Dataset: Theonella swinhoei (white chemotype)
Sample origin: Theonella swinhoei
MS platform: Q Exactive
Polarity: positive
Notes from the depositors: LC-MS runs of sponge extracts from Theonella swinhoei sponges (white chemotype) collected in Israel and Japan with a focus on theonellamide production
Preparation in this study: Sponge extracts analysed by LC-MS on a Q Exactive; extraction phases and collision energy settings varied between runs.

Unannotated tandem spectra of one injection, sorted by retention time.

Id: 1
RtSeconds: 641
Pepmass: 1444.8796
peak_mz: [133.0857,177.1114,131.0706,117.0909,175.0955,113.0596,134.0884,831.4429,178.1137,1112.3464,1117.1444,115.0752,534.6758,791.8417,986.4683,331.8480,376.6759,435.8096]
abundance: [1.00,0.19,0.14,0.08,0.08,0.03,0.03,0.03,0.03,0.03,0.02,0.02,0.02,0.02,0.02,0.02,0.02,0.02]

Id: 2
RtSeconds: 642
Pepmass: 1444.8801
peak_mz: [133.0857,177.1114,131.0703,134.0893,113.0597,831.4419,175.0957,1419.3503,117.0915,628.0578,1227.0508,115.0751,1204.2177,252.8788,642.1562,149.1699]
abundance: [1.00,0.18,0.15,0.13,0.08,0.06,0.05,0.05,0.05,0.04,0.04,0.04,0.04,0.04,0.04,0.03]

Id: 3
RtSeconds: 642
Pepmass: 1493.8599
peak_mz: [1493.8649,832.4495,831.4515,1322.0496,817.4376,833.4353,1073.8708,1107.9614,837.1422,470.1000,382.2600,453.1587,133.0861,205.9156,161.9181]
abundance: [1.00,0.04,0.03,0.03,0.03,0.02,0.02,0.02,0.02,0.02,0.02,0.02,0.02,0.02,0.02]

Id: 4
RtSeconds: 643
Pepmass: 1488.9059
peak_mz: [133.0856,177.1119,131.0699,175.0961,113.0598,117.0912,134.0888,831.4351,159.1029,944.4723,963.4417,1298.5887,185.9847,1095.7782,1104.1176,495.7487,444.9416]
abundance: [1.00,0.18,0.13,0.08,0.08,0.07,0.03,0.03,0.03,0.03,0.02,0.02,0.02,0.02,0.02,0.02,0.02]

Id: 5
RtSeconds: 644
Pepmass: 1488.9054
peak_mz: [133.0857,177.1119,131.0700,117.0909,113.0597,831.4432,175.0960,134.0890,161.1171,1312.4281,221.1374,1283.8436,398.1197,159.1018,214.9660,124.0480,132.8799]
abundance: [1.00,0.16,0.12,0.09,0.08,0.08,0.07,0.04,0.02,0.02,0.02,0.02,0.02,0.02,0.02,0.01,0.01]

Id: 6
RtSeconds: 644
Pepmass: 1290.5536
peak_mz: [1290.5566,92.0840,566.2400,848.3948,848.9000,817.4289,833.4448,849.4051,548.2296,705.3026,1128.4902,815.4286,1127.5037,832.4398,1140.0848,521.2203,904.6251,130.1244]
abundance: [1.00,0.13,0.11,0.07,0.07,0.07,0.04,0.04,0.04,0.03,0.03,0.03,0.03,0.02,0.02,0.02,0.02,0.02]

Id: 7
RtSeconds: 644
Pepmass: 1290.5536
peak_mz: [1290.5579,566.2424,849.4031,817.4305,832.3781,548.2261,850.4079,841.8856,835.4390,841.3812,1127.5056,831.4442,848.3826,470.3167,959.7327,982.8367,818.4173,1128.5127]
abundance: [1.00,0.11,0.06,0.06,0.05,0.05,0.05,0.05,0.05,0.05,0.04,0.04,0.04,0.04,0.04,0.04,0.04,0.04]

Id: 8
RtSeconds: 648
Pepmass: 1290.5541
peak_mz: [1290.5555,849.3997,831.4424,848.3871,817.4260,92.0833,848.8904,1128.5020,833.4614,918.0485,835.4330,706.3019,548.2267,1127.4835,629.9285,879.1897,470.3716,379.6555]
abundance: [1.00,0.14,0.12,0.12,0.10,0.06,0.06,0.05,0.05,0.04,0.04,0.04,0.04,0.04,0.03,0.03,0.03,0.03]

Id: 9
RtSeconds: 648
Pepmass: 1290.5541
peak_mz: [1290.5551,849.4066,817.4219,832.4517,848.8927,848.3882,836.4402,566.2380,841.8870,882.5802,831.4307,548.2213,841.3937,180.9796,555.8144,219.0956,231.8558,164.8071]
abundance: [1.00,0.19,0.10,0.06,0.06,0.06,0.06,0.06,0.05,0.05,0.05,0.05,0.05,0.04,0.04,0.04,0.04,0.04]

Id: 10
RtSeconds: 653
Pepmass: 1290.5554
peak_mz: [1290.5576,832.4434,831.4394,848.3859,1161.4397,545.4188,1032.6084,342.8018,318.0734]
abundance: [1.00,0.26,0.22,0.08,0.07,0.07,0.07,0.06,0.06]

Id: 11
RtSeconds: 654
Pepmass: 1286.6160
peak_mz: [831.4445,832.4478,92.0922,833.4452,434.2395,530.2654,164.1173,88.9368,100.0294,217.8066]
abundance: [1.00,0.42,0.12,0.07,0.03,0.03,0.02,0.02,0.02,0.02]

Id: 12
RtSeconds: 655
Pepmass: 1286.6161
peak_mz: [831.4447,832.4521,92.0921,833.4367,509.3456,1226.6400,815.3901,654.8089,438.7310,178.9671,232.7688,127.9668]
abundance: [1.00,0.50,0.25,0.18,0.06,0.06,0.06,0.05,0.05,0.05,0.05,0.04]

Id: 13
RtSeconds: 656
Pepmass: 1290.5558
peak_mz: [1290.5531,92.0846,831.4468,832.4504,374.2605,861.1926,1140.0881,473.2641,402.9469,164.0019,111.0463]
abundance: [1.00,0.39,0.35,0.12,0.08,0.07,0.07,0.06,0.06,0.06,0.05]

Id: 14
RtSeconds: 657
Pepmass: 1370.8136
peak_mz: [831.4454,832.4473,833.4522,814.4154,832.6087,434.2401,548.2697,530.2741,832.5810,419.7862,1117.7673,1272.3567,1102.5251,164.1932]
abundance: [1.00,0.63,0.16,0.02,0.02,0.02,0.01,0.01,0.01,0.01,0.01,0.01,0.01,0.01]

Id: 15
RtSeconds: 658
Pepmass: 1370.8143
peak_mz: [831.4448,832.4491,833.4520,834.4630,530.2729,434.2391,828.9114,687.3257,362.3947,944.9081,200.9710,990.3906,546.0246,364.2484,435.2331,413.1923]
abundance: [1.00,0.94,0.40,0.06,0.03,0.03,0.02,0.02,0.02,0.02,0.02,0.02,0.02,0.02,0.02,0.02]

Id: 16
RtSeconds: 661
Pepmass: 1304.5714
peak_mz: [1304.5682,831.4430,92.0836,832.4431,480.1111,834.4658,857.1642,890.3449,133.8583]
abundance: [1.00,0.35,0.18,0.10,0.07,0.07,0.06,0.06,0.05]

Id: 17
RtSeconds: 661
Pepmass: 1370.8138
peak_mz: [831.4466,832.4467,833.4564,1138.1896,1090.8782,144.9504]
abundance: [1.00,0.63,0.11,0.06,0.06,0.05]

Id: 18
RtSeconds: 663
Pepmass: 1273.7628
peak_mz: [831.4442,832.4449,833.4474,404.0149,261.7933,580.8752]
abundance: [1.00,0.44,0.11,0.03,0.03,0.03]

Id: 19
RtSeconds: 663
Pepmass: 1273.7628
peak_mz: [831.4445,832.4487,833.4424,637.9238,172.0734,98.1093]
abundance: [1.00,0.57,0.14,0.04,0.03,0.03]

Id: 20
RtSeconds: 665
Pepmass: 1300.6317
peak_mz: [831.4448,832.4481,833.4496,434.2388,92.0842,814.4185,548.2838,832.6105,530.2678]
abundance: [1.00,0.60,0.18,0.04,0.03,0.03,0.02,0.01,0.01]

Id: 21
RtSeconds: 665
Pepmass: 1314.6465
peak_mz: [831.4442,832.4489,833.4452,845.4530,846.4520,294.0002,239.7701]
abundance: [1.00,0.53,0.14,0.09,0.04,0.02,0.02]

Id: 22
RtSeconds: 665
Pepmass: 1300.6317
peak_mz: [832.4473,831.4441,833.4511,834.4490,92.0922,530.2712,548.2823,814.4178,434.2375,127.0978,550.6553,119.0187]
abundance: [1.00,0.91,0.32,0.07,0.07,0.03,0.02,0.02,0.02,0.02,0.01,0.01]

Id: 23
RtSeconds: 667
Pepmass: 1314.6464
peak_mz: [845.4640,831.4472,846.4595,832.4418,847.4537,1189.7655,719.8633,1116.0377,206.2521,167.8457]
abundance: [1.00,0.72,0.43,0.26,0.07,0.07,0.06,0.06,0.05,0.04]

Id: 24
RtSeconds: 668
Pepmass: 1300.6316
peak_mz: [831.4440,832.4471,833.4420,798.3762,344.7592,267.7763,137.9290]
abundance: [1.00,0.54,0.17,0.02,0.02,0.02,0.02]

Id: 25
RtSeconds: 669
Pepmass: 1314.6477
peak_mz: [845.4606,846.4613,831.4431,92.0922,848.3886,847.4564,832.4285,848.8953,532.2256,510.7025,428.1967]
abundance: [1.00,0.68,0.28,0.19,0.10,0.09,0.06,0.06,0.05,0.05,0.05]

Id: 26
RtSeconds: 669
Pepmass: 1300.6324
peak_mz: [832.4476,831.4454,833.4543,1013.1800,511.1444,590.1171,859.0692,123.0481,394.9347,456.2773,123.1212]
abundance: [1.00,0.75,0.31,0.06,0.05,0.05,0.05,0.05,0.05,0.05,0.04]

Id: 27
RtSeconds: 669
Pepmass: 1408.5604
peak_mz: [267.1337,204.0648,147.0434,210.1115,193.0985,896.5623,268.1363,136.0757,768.6609,218.9080,1102.4805,147.0831,339.0950,507.5338,452.1754]
abundance: [1.00,0.79,0.63,0.34,0.18,0.12,0.08,0.08,0.07,0.07,0.07,0.07,0.06,0.06,0.06]

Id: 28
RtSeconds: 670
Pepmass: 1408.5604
peak_mz: [267.1332,204.0650,147.0433,210.1119,193.0968,136.0754,268.1366,897.5563,205.0689,221.0923,945.3458,385.7091,764.1356,140.9094,235.0354]
abundance: [1.00,0.90,0.58,0.38,0.32,0.24,0.12,0.08,0.08,0.08,0.07,0.07,0.07,0.06,0.06]

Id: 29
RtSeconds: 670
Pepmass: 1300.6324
peak_mz: [831.4451,832.4481,92.0918,833.4475,1203.3347,1208.5027,414.2328,497.5556,471.0190]
abundance: [1.00,0.46,0.22,0.05,0.05,0.04,0.04,0.04,0.03]

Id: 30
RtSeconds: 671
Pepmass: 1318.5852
peak_mz: [1318.5851,848.8986,848.3950,92.0921,849.4001,1189.0728,218.0861,681.9366,983.2148,343.9935,113.1109,347.6961,183.8518,142.8436,356.3102,342.0444]
abundance: [1.00,0.40,0.28,0.24,0.14,0.07,0.07,0.07,0.06,0.06,0.06,0.06,0.05,0.05,0.05,0.05]

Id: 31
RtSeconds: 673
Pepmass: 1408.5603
peak_mz: [267.1331,204.0650,147.0437,210.1120,193.0976,136.0755,268.1355,221.0914,896.5566,205.0686,712.8499,1350.7600,148.0469,477.5106,229.0265,119.0197]
abundance: [1.00,0.83,0.65,0.40,0.28,0.21,0.15,0.11,0.10,0.05,0.03,0.03,0.03,0.03,0.03,0.02]

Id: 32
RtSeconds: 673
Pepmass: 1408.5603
peak_mz: [267.1331,147.0438,204.0652,210.1121,193.0973,268.1363,896.5583,136.0753,221.0917,897.5593,148.0475,205.0676,452.1774,211.1162,791.2532,114.8443]
abundance: [1.00,0.72,0.66,0.44,0.29,0.17,0.15,0.13,0.13,0.08,0.06,0.05,0.04,0.04,0.04,0.03]

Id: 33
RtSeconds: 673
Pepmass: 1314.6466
peak_mz: [845.4604,846.4641,847.4633,848.3900,1183.6982,620.5075,165.8494,677.5364,187.0414]
abundance: [1.00,0.60,0.20,0.04,0.03,0.02,0.02,0.02,0.02]

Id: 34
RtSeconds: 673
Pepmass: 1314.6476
peak_mz: [846.4639,845.4610,847.4734,848.3957,848.8854,849.4149,904.2232,1257.0865,550.4210,768.7177,559.7776,484.5518,284.1702,202.9723]
abundance: [1.00,0.73,0.29,0.18,0.12,0.05,0.04,0.04,0.04,0.04,0.03,0.03,0.03,0.03]

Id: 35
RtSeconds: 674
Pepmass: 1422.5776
peak_mz: [267.1333,204.0652,147.0437,210.1124,136.0752,193.0976,268.1367,489.1644,703.6774,135.0296,180.8396]
abundance: [1.00,0.52,0.41,0.32,0.09,0.09,0.08,0.06,0.05,0.05,0.04]

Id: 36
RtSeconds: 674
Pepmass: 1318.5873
peak_mz: [1318.5925,849.4041,92.0843,847.4583,846.4542,386.6980,1210.8215,358.2744,479.1603,111.8732,101.1015]
abundance: [1.00,0.34,0.29,0.14,0.12,0.07,0.07,0.06,0.06,0.06,0.06]

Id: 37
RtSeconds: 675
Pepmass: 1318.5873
peak_mz: [1318.5919,849.3977,850.4164,929.2568,890.0953,550.8046,98.9962,96.1017]
abundance: [1.00,0.15,0.14,0.11,0.10,0.09,0.08,0.07]

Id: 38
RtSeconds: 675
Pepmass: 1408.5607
peak_mz: [267.1331,204.0651,147.0437,210.1120,193.0976,268.1355,205.0687,136.0754,221.0915,194.1000,148.0471,211.1152,849.4086,798.9056,1145.4965,110.1068,894.7173,117.9427]
abundance: [1.00,0.75,0.50,0.37,0.24,0.19,0.17,0.15,0.11,0.05,0.04,0.03,0.03,0.03,0.03,0.03,0.03,0.03]

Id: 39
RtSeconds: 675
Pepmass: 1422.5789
peak_mz: [267.1331,204.0655,210.1120,147.0435,489.1617,136.0756,489.6653,193.0966,268.1357,205.0696,396.1530,597.8245,221.0931,452.1766,602.7805,624.5895,202.7861,316.1936]
abundance: [1.00,0.75,0.37,0.31,0.26,0.17,0.15,0.15,0.14,0.07,0.04,0.04,0.04,0.04,0.04,0.04,0.03,0.03]

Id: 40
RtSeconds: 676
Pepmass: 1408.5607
peak_mz: [267.1333,204.0652,147.0438,210.1118,193.0979,136.0755,268.1364,221.0914,148.0470,205.0681,119.0489,211.1155,452.1777,194.1000,261.0856,396.1545,1042.6173,1102.8267]
abundance: [1.00,0.79,0.52,0.38,0.22,0.16,0.15,0.13,0.07,0.06,0.05,0.04,0.02,0.02,0.02,0.02,0.01,0.01]

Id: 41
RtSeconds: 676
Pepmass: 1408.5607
peak_mz: [267.1333,204.0652,147.0437,210.1121,193.0981,136.0756,268.1357,221.0910,205.0683,148.0470,211.1154,396.1544,452.1790,261.0873,1152.3547,194.0993,269.1380,175.1799]
abundance: [1.00,0.76,0.56,0.32,0.26,0.15,0.13,0.12,0.08,0.06,0.05,0.04,0.03,0.02,0.01,0.01,0.01,0.01]

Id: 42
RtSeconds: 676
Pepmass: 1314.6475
peak_mz: [845.4604,846.4626,847.4664,92.0835,448.2556,473.5152,142.9525,828.4387,355.8298]
abundance: [1.00,0.49,0.18,0.03,0.02,0.01,0.01,0.01,0.01]

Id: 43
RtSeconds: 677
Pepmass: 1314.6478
peak_mz: [846.4628,845.4591,847.4694,848.4555,849.4052,782.6193,708.2593,1090.1871,1031.4072,113.0630,519.2374,122.8408,94.9156]
abundance: [1.00,0.86,0.36,0.05,0.04,0.03,0.03,0.03,0.03,0.03,0.03,0.03,0.02]

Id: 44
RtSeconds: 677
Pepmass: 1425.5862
peak_mz: [267.1334,204.0649,147.0437,210.1122,268.1362,489.1633,221.0920,193.0974,136.0755,1240.2012,610.9442,470.1931,434.4158,509.2526]
abundance: [1.00,0.71,0.40,0.24,0.15,0.15,0.09,0.08,0.08,0.06,0.05,0.04,0.04,0.04]

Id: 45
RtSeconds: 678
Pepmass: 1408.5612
peak_mz: [267.1333,204.0652,147.0437,210.1117,193.0981,268.1357,205.0683,136.0756,221.0916,148.0477,211.1146,261.0876,194.1012,222.0945,732.8790,324.8410,215.7825,844.8957]
abundance: [1.00,0.87,0.62,0.35,0.27,0.20,0.14,0.14,0.09,0.09,0.08,0.04,0.03,0.03,0.03,0.03,0.02,0.02]

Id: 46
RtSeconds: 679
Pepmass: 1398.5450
peak_mz: [849.4039,850.4035,851.3998,379.8002,1037.7878,456.7338,605.1274,417.8341,212.8736,192.1660,117.9088]
abundance: [1.00,0.48,0.10,0.06,0.06,0.05,0.05,0.05,0.05,0.05,0.05]

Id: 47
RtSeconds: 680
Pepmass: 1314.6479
peak_mz: [845.4611,846.4617,847.4653,448.2501,449.4957,242.0174]
abundance: [1.00,0.58,0.16,0.04,0.03,0.03]

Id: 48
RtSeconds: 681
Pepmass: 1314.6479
peak_mz: [846.4666,845.4619,847.4616,753.9471,408.8536]
abundance: [1.00,0.81,0.29,0.06,0.05]

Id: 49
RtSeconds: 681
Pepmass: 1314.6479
peak_mz: [845.4604,846.4648,92.0923,847.4568,352.6814,589.2354,301.2900,405.7669,152.8580]
abundance: [1.00,0.53,0.10,0.04,0.03,0.03,0.03,0.03,0.02]

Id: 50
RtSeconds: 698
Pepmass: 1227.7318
peak_mz: [1227.7362,977.5775,126.9742,88.9243,90.9340,161.8083]
abundance: [1.00,0.06,0.05,0.05,0.04,0.04]

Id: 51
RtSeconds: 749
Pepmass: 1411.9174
peak_mz: [1411.9161,231.8685,997.7697,1018.5924,565.6605,275.8891,201.2417]
abundance: [1.00,0.06,0.06,0.05,0.05,0.05,0.05]

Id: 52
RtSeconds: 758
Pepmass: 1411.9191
peak_mz: [1411.9161,989.0259,364.1577,530.7714,120.1465,718.4553]
abundance: [1.00,0.10,0.09,0.08,0.07,0.07]

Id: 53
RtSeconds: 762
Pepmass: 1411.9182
peak_mz: [1411.9125,1249.8118,717.4489,1296.1577,792.5779,412.9702,702.3470,103.8608]
abundance: [1.00,0.06,0.05,0.05,0.05,0.05,0.04,0.04]

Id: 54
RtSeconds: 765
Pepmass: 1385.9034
peak_mz: [1385.8972,983.5959,219.1332,300.0826,357.3715]
abundance: [1.00,0.07,0.07,0.06,0.06]

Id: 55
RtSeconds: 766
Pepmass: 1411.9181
peak_mz: [1411.9148,1219.4867,1277.4288,717.4515,233.8743,214.0003,231.2309]
abundance: [1.00,0.04,0.04,0.04,0.03,0.03,0.03]

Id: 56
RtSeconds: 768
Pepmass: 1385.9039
peak_mz: [1385.8995,735.7404,1207.8831,302.2477,898.2784,574.8130,196.7957,244.1635]
abundance: [1.00,0.09,0.07,0.07,0.06,0.06,0.06,0.06]

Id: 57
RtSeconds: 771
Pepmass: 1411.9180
peak_mz: [1411.9158,717.4538,1127.6670,905.2754,955.1129,301.9567,730.7709,1372.6702,483.5623,932.7686,547.9561,394.0283,550.5211,232.2746,254.8575]
abundance: [1.00,0.16,0.05,0.05,0.05,0.05,0.05,0.05,0.05,0.05,0.04,0.04,0.04,0.04,0.04]

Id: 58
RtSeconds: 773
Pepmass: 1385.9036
peak_mz: [1385.9019,864.1554,706.7047,580.9562,154.9566]
abundance: [1.00,0.08,0.06,0.06,0.05]

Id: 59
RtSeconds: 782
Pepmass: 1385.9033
peak_mz: [1385.9019,781.2823,1180.1321,624.2564,1131.8719,207.0070,131.9290,441.8488,233.1952,203.9424,270.7132]
abundance: [1.00,0.05,0.05,0.04,0.04,0.04,0.04,0.04,0.04,0.04,0.04]

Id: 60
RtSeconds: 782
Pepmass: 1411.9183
peak_mz: [1411.9126,717.4528,1241.9351,1392.3193,1119.1377,769.2267,157.1730,874.5568,866.3445,170.1505]
abundance: [1.00,0.20,0.17,0.15,0.15,0.14,0.14,0.13,0.13,0.12]

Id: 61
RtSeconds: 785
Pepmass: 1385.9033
peak_mz: [1385.9004,613.0105,1101.6592,223.1682,678.9211,697.0490,165.8041]
abundance: [1.00,0.04,0.04,0.04,0.04,0.04,0.03]

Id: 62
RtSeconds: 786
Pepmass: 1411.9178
peak_mz: [1411.9171,717.4521,718.4474,1403.2400,1261.4554,141.8689,703.6157,527.4813,155.0427,108.9720]
abundance: [1.00,0.21,0.17,0.17,0.13,0.12,0.12,0.11,0.10,0.10]

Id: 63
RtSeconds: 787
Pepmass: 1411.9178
peak_mz: [1411.9175,717.4571,1127.6832,495.3265,718.4584,816.5203,1322.8893,325.1381,130.9204]
abundance: [1.00,0.08,0.03,0.03,0.02,0.02,0.02,0.02,0.02]

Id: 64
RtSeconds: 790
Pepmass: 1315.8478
peak_mz: [669.4172,670.4207,671.4269,92.0838,513.3424]
abundance: [1.00,0.46,0.12,0.05,0.05]

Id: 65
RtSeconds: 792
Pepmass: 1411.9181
peak_mz: [1411.9169,717.4565,718.4634,1127.6914,1128.7151,244.1384,223.1694,139.8224,115.0244]
abundance: [1.00,0.07,0.03,0.02,0.02,0.02,0.02,0.02,0.01]

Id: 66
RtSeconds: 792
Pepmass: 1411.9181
peak_mz: [1411.9158,717.4545,718.4541,645.5699,1118.9113,155.0051,1199.7860,1177.2897,272.8159,175.9880]
abundance: [1.00,0.10,0.05,0.03,0.03,0.03,0.03,0.02,0.02,0.02]

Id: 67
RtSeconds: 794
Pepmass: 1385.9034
peak_mz: [1385.8998,717.4515,691.4391,1112.5273,1163.3578,138.0401,464.1790,308.2357]
abundance: [1.00,0.05,0.04,0.04,0.04,0.04,0.04,0.03]

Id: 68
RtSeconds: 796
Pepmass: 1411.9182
peak_mz: [1411.9156,717.4584,718.4604,854.0327,464.8853,916.9741,159.0696]
abundance: [1.00,0.08,0.03,0.03,0.02,0.02,0.02]

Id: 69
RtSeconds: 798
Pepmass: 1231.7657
peak_mz: [791.4627,325.1867,563.3535,792.4719,553.2966,720.4263,212.1028,652.3649,482.2598,890.5314,564.3574,891.5352,297.1909,721.4288,450.2710,535.3618,793.4641,554.3004]
abundance: [1.00,0.69,0.67,0.62,0.58,0.42,0.36,0.36,0.35,0.34,0.33,0.32,0.29,0.28,0.27,0.12,0.12,0.12]

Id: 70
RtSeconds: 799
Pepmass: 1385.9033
peak_mz: [1385.8992,691.4333,414.3236,1265.9288,590.4429,310.6948,823.1977,175.9415]
abundance: [1.00,0.06,0.05,0.05,0.05,0.05,0.04,0.04]

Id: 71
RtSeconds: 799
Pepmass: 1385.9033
peak_mz: [1385.8975,1314.8627,913.5571,386.3640,1326.6816]
abundance: [1.00,0.07,0.06,0.06,0.05]

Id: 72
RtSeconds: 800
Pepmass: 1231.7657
peak_mz: [791.4647,563.3546,325.1867,720.4252,792.4642,553.2967,652.3632,482.2606,890.5285,450.2721,564.3536,212.1031,721.4324,297.1917,239.1750,891.5294,535.3575,653.3661]
abundance: [1.00,0.81,0.64,0.54,0.48,0.43,0.38,0.36,0.36,0.28,0.28,0.25,0.20,0.15,0.15,0.15,0.14,0.13]

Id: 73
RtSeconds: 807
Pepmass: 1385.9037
peak_mz: [1385.9009,691.4412,675.4628,718.4558,717.4514,154.8999]
abundance: [1.00,0.06,0.05,0.05,0.05,0.04]

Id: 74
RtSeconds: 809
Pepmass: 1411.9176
peak_mz: [1411.9172,717.4513,1211.8622,610.4080,493.1123,223.1683,271.1220,98.9147]
abundance: [1.00,0.10,0.02,0.02,0.02,0.01,0.01,0.01]
